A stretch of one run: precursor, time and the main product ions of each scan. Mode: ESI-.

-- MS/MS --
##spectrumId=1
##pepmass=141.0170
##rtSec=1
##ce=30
59.0138;100.0
60.0171;2.3

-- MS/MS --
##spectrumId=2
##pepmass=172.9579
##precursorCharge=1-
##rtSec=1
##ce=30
154.9473;100.0
172.9578;16.7
155.9468;11.0

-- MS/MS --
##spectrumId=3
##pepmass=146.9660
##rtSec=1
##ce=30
61.9883;100.0

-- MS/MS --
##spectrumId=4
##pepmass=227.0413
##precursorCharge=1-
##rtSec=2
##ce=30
59.0138;100.0
167.0201;4.2
60.0171;2.2

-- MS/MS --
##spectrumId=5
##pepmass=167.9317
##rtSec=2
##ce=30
82.9542;100.0
61.9883;67.1
76.9700;10.8
149.0094;10.5
167.9314;6.2
125.0972;6.1
150.9887;5.7
84.9512;3.7
94.9808;3.3
166.0505;3.1

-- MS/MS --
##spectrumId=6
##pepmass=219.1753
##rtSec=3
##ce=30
219.1753;100.0
59.0138;6.2
174.9922;2.7
217.0028;1.6
172.9576;1.2
154.9474;1.0
60.0170;0.8
61.9882;0.7
175.9958;0.7

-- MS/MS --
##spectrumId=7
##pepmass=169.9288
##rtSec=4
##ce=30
61.9883;100.0
82.9541;78.5
84.9512;67.4
125.0973;9.0
167.9317;4.9
169.9281;4.0
150.9890;3.2

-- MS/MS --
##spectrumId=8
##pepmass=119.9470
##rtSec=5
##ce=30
61.9883;100.0
119.9470;4.5
93.0345;4.5
59.0139;4.3
118.0411;2.6

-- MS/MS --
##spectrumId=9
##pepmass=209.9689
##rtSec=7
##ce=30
124.9914;100.0
167.0201;12.8
61.9883;11.4
96.9602;8.9
172.9578;7.0
126.9050;6.5
154.9476;4.7
127.0014;4.1
59.0136;3.8
209.9687;3.1
150.9883;2.3

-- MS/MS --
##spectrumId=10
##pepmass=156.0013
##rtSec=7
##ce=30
59.0138;100.0
113.0609;3.1
94.9804;2.5
73.0294;2.4
60.0171;2.3

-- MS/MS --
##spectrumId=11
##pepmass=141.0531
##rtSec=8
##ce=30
59.0138;100.0
60.0172;2.7

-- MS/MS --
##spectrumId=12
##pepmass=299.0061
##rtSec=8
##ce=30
59.0138;100.0
217.0028;39.3
174.9924;8.9
297.1526;6.5
297.2448;6.2
239.0594;5.7
218.0063;3.0
82.9542;2.5
61.9883;2.4
60.0171;2.3
154.9478;2.3

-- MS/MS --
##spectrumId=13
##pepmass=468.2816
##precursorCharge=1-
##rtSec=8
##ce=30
61.9883;100.0
59.0138;46.8
141.0169;13.0
370.8684;6.0
406.2864;3.7
389.2549;3.2
60.0171;3.0
407.2775;2.4

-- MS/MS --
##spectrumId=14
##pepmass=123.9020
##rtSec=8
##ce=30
123.9020;100.0
96.9601;96.2
61.9883;37.5
59.0138;18.8
122.0246;3.0
122.0331;2.9
95.0138;2.8
94.0299;2.3

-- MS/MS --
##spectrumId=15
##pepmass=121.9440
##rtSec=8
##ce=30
61.9883;100.0
93.0345;5.1
121.9441;2.9

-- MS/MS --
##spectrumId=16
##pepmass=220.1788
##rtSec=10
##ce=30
220.1786;100.0
59.0138;17.7
123.9020;13.1
172.9574;6.5
154.9473;4.9
178.9855;3.2
124.9422;3.0

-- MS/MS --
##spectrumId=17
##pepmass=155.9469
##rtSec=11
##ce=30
59.0138;100.0
155.9470;9.9
113.0605;4.0
73.0292;2.1
60.0170;2.0

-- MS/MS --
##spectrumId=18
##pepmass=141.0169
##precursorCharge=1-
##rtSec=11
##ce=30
59.0138;100.0
60.0172;2.4

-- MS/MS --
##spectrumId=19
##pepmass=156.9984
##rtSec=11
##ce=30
59.0138;100.0
154.9472;31.3
60.0170;5.2
115.9204;3.5
100.9334;3.1
113.0606;3.0
113.0968;2.8
72.9927;2.5
95.9024;2.1

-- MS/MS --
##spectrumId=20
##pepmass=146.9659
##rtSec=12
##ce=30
61.9883;100.0

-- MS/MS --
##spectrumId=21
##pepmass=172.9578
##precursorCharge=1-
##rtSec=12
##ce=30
154.9473;100.0
172.9577;17.5
155.9467;10.5
76.9698;2.4

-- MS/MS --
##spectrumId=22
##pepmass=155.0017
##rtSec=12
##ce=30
59.0138;100.0
73.0294;2.8

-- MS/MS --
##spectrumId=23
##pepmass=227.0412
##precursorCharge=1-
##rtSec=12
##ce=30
59.0138;100.0
167.0199;3.3
60.0171;2.3

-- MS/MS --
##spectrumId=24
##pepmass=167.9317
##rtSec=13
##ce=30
82.9542;100.0
61.9883;68.9
76.9700;8.0
149.0095;6.8
167.9317;6.0
84.9512;4.4
125.0973;4.0
150.9886;3.8
94.9806;2.6

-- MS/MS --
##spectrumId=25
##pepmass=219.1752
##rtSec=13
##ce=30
219.1752;100.0
59.0138;4.7
174.9921;1.9
217.0029;1.4
172.9581;1.3
154.9471;0.7
60.0170;0.7
175.9960;0.6

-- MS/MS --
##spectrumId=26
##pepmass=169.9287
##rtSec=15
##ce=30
61.9883;100.0
82.9542;82.1
84.9512;68.6
125.0971;8.1
169.9288;4.0
167.9317;3.1
89.0243;3.1
150.9883;3.0

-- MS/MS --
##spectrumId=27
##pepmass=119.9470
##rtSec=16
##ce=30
61.9883;100.0
119.9469;4.5
93.0345;3.6
59.0138;3.6

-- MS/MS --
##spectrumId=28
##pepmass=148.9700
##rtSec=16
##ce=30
61.9883;100.0
63.9926;2.1

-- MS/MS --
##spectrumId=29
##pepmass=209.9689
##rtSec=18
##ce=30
124.9913;100.0
61.9883;11.4
167.0201;9.7
96.9601;9.3
172.9579;6.3
127.0014;6.3
59.0139;6.2
154.9473;4.6
126.9049;2.7
129.0555;2.4
209.9690;2.2
141.0168;2.2

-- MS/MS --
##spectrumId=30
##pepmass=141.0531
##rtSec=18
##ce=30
59.0138;100.0
60.0171;2.6

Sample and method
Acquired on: Thermo Q Exactive Orbitrap
Run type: blank
Run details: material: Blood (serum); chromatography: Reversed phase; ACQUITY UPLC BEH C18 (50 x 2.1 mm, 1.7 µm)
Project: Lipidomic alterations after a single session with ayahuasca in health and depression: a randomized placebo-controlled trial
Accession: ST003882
